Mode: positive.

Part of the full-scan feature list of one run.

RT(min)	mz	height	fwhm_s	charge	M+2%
12.76	102.013	5.8e0	3	-	-
12.78	101.506	1.1e1	11	-	-
12.79	468.386	2.3e1	15	-	-
12.79	223.985	1.9e1	4	-	-
12.79	112.965	1.0e1	3	-	-
12.79	380.346	5.1e0	3	-	-
12.80	184.991	4.2e1	4	-	-
12.80	101.072	1.6e1	5	-	-
12.80	154.965	1.4e1	5	-	-
12.80	195.998	6.1e0	3	-	-
12.81	112.088	7.1e0	5	-	-
12.82	158.961	3.1e1	12	-	-
12.82	112.518	3.0e1	17	-	-
12.82	110.016	2.6e1	3	-	-
12.82	113.015	2.5e1	20	-	-
12.82	128.953	1.7e1	6	-	-
12.82	407.339	1.4e1	6	-	-
12.83	451.370	7.1e0	4	-	-
12.84	408.362	1.5e1	6	-	-
12.84	165.987	2.0e1	4	-	-
12.84	195.985	6.1e0	5	-	-
12.84	102.086	6.1e0	7	-	-
12.85	424.358	1.7e1	10	-	-
12.85	367.366	1.1e1	4	-	-
12.86	243.884	2.0e1	6	-	-
12.87	149.019	6.1e0	4	-	-
12.88	115.966	3.0e1	23	-	-
12.88	380.327	8.1e0	5	-	-
12.90	385.297	2.7e1	5	-	-
12.90	112.515	2.3e1	3	-	-
12.90	182.967	2.2e1	5	-	-
12.90	284.912	1.2e1	6	-	-
12.91	363.312	1.7e1	7	-	-
12.93	140.995	2.9e1	6	-	-
12.93	489.267	8.0e0	6	-	-
12.93	112.964	5.9e0	4	-	-
12.94	117.963	1.7e1	5	-	-
12.94	125.968	1.2e1	10	-	-
12.94	102.131	9.1e0	7	-	-
12.94	130.011	7.1e0	3	-	-
12.95	223.989	1.8e1	5	-	-
12.96	509.289	3.6e1	6	-	-
12.96	112.518	3.3e1	36	-	-
12.96	144.984	1.0e1	6	-	-
12.97	130.965	9.7e0	8	-	-
12.98	165.989	1.6e1	5	-	-
12.99	256.917	9.1e0	3	-	-
12.99	512.399	7.1e0	5	-	-
13.01	154.971	1.7e1	5	-	-
13.01	531.259	1.5e1	3	-	-
13.01	742.470	1.2e1	4	-	-
13.02	711.445	2.0e1	5	-	-
13.02	874.486	8.1e0	6	-	-
13.02	112.966	6.7e0	5	-	-
13.03	184.987	4.8e1	14	-	-
13.03	110.018	2.8e1	15	-	-
13.03	545.374	2.3e1	4	-	-
13.03	182.189	8.7e0	4	-	-
13.03	114.014	8.1e0	5	-	-
13.04	659.353	2.5e1	4	-	-
13.04	408.367	1.4e1	7	-	-
13.04	466.713	1.0e1	4	-	-
13.04	130.006	6.7e0	5	-	-
13.05	531.397	2.6e1	2	-	-
13.05	241.888	1.9e1	5	-	-
13.05	137.964	1.4e1	9	-	-
13.05	156.994	1.3e1	5	-	-
13.05	144.984	1.3e1	3	-	-
13.05	142.994	1.3e1	4	-	-
13.05	341.267	1.2e1	9	-	-
13.06	158.963	3.1e1	6	-	-
13.07	117.960	1.2e1	6	-	-
13.07	363.315	1.2e1	2	-	-
13.08	165.986	2.3e1	9	-	-
13.08	102.510	6.1e0	6	-	-
13.09	366.368	5.3e1	4	-	-
13.09	186.975	3.3e1	3	-	-
13.09	110.019	2.8e1	7	-	-
13.09	138.973	1.1e1	6	-	-
13.09	149.019	8.1e0	4	-	-
13.10	115.964	3.2e1	7	-	-
13.10	113.015	3.0e1	5	-	-
13.10	113.963	2.7e1	5	-	-
13.10	125.972	1.3e1	6	-	-
13.11	141.986	3.2e1	7	-	-
13.11	100.011	1.5e1	11	-	-
13.12	711.465	1.6e1	2	1	-
13.12	465.219	1.5e1	2	-	-
13.12	223.985	1.7e1	5	-	-
13.12	130.010	5.9e0	6	-	-
13.13	545.372	3.0e1	4	-	-
13.13	385.289	1.5e1	7	-	-
13.13	153.976	1.0e1	4	-	-
13.13	100.959	6.1e0	4	-	-
13.14	531.405	2.1e1	5	-	-
13.14	128.949	1.4e1	8	-	-
13.14	313.900	1.3e1	5	-	-
13.14	182.191	7.1e0	4	-	-
13.15	549.404	1.4e1	4	-	-
13.15	114.021	1.0e1	5	-	-
13.15	890.533	8.1e0	4	-	-
13.16	101.070	1.8e1	4	-	-
13.16	101.007	1.0e1	5	-	-
13.17	125.966	7.1e0	3	-	-
13.17	140.994	2.6e1	4	-	-
13.18	137.966	1.7e1	6	-	-
13.18	114.972	5.3e0	5	-	-
13.19	158.966	3.6e1	4	-	-
13.19	353.262	3.0e1	5	-	-
13.20	182.963	3.1e1	5	-	-
13.20	186.980	2.4e1	4	-	-
13.20	367.370	1.8e1	3	-	-
13.21	101.964	6.1e0	5	-	-
13.21	161.980	5.1e0	4	-	-
13.23	284.913	1.2e1	5	-	-
13.23	154.966	1.5e1	3	-	-
13.23	178.992	1.3e1	6	-	-
13.23	258.901	8.7e0	6	-	-
13.24	156.988	9.1e0	6	-	-
13.24	575.393	9.1e0	3	-	-
13.24	114.012	8.2e0	4	-	-
13.25	408.358	1.0e1	4	-	-
13.26	442.345	9.2e0	6	-	-
13.27	130.008	5.1e0	5	-	-
13.28	435.237	1.5e1	5	-	-
13.28	417.240	2.9e1	6	-	-
13.28	165.991	1.7e1	5	-	-
13.28	531.378	9.1e0	4	-	-
13.28	436.253	6.1e0	6	-	-
13.30	158.002	1.2e1	10	-	-
13.30	639.147	6.1e0	3	-	-
13.30	110.521	5.1e0	5	-	-
13.31	101.008	1.0e1	7	-	-
13.31	142.986	9.6e0	5	-	-
13.31	263.238	8.1e0	4	-	-
13.31	185.995	5.1e0	6	-	-
13.34	140.997	3.5e1	25	-	-
13.34	145.956	2.7e1	8	-	-
13.34	110.019	2.2e1	5	-	-
13.34	130.964	8.1e0	4	-	-
13.34	112.086	5.1e0	5	-	-
13.35	117.962	1.6e1	14	-	-
13.35	367.389	1.0e1	4	-	-
13.35	102.506	6.1e0	8	-	-
13.36	169.975	7.1e0	4	-	-
13.36	113.516	6.1e0	8	-	-
13.37	244.882	1.0e1	6	-	-
13.38	113.964	2.7e1	5	-	-
13.38	570.444	1.2e1	3	-	-
13.38	178.990	8.1e0	7	-	-
13.39	184.984	4.9e1	7	-	-
13.39	115.967	2.9e1	9	-	-
13.39	241.885	2.1e1	6	-	-
13.40	113.016	3.1e1	22	-	-
13.40	182.961	2.7e1	5	-	-
13.41	141.956	2.5e1	9	-	-
13.42	424.355	7.8e0	6	-	-
13.42	130.966	5.1e0	3	-	-
13.43	337.273	4.5e1	4	-	-
13.43	245.880	1.8e1	4	-	-
13.44	114.014	9.0e0	7	-	-
13.45	165.985	1.8e1	4	-	-
13.45	284.910	1.0e1	4	-	-
13.45	182.972	3.4e1	6	-	-
13.45	137.962	1.4e1	5	-	-
13.45	286.901	1.0e1	4	-	-
13.45	570.476	7.1e0	6	-	-
13.46	128.951	1.1e1	8	-	-
13.47	145.951	1.8e1	6	-	-
13.48	223.986	2.0e1	7	-	-
13.50	101.073	2.1e1	15	-	-
13.50	114.014	8.0e0	3	-	-
13.50	241.889	2.1e1	4	-	-
13.50	113.961	1.8e1	6	-	-
13.50	510.411	7.1e0	2	-	-
13.50	394.327	7.1e0	5	-	-
13.51	112.080	9.1e0	5	-	-
13.52	110.016	2.9e1	12	-	-
13.54	117.962	1.1e1	4	-	-
13.54	834.615	8.1e0	5	-	-
13.56	101.506	1.0e1	6	-	-
13.56	528.329	7.1e0	3	-	-
13.57	715.188	8.1e0	4	-	-
13.58	304.971	2.0e1	3	-	-
13.59	241.884	2.4e1	5	-	-
13.59	966.538	1.5e1	4	-	-
13.60	448.270	3.9e1	5	-	-
13.60	341.360	2.0e1	3	-	-
13.61	466.265	4.1e1	5	-	-
13.61	284.911	1.8e1	6	-	-
13.61	300.975	1.3e1	5	-	-
13.61	435.250	9.1e0	4	-	-
13.61	186.981	3.1e1	7	-	-
13.61	574.537	5.1e0	5	-	-
13.62	302.978	5.5e1	8	-	-
13.62	153.960	6.9e0	5	-	-
13.63	290.606	3.6e1	4	-	-
13.63	223.990	2.1e1	4	-	-
13.63	536.177	2.0e1	6	-	-
13.63	521.227	1.5e1	4	-	-
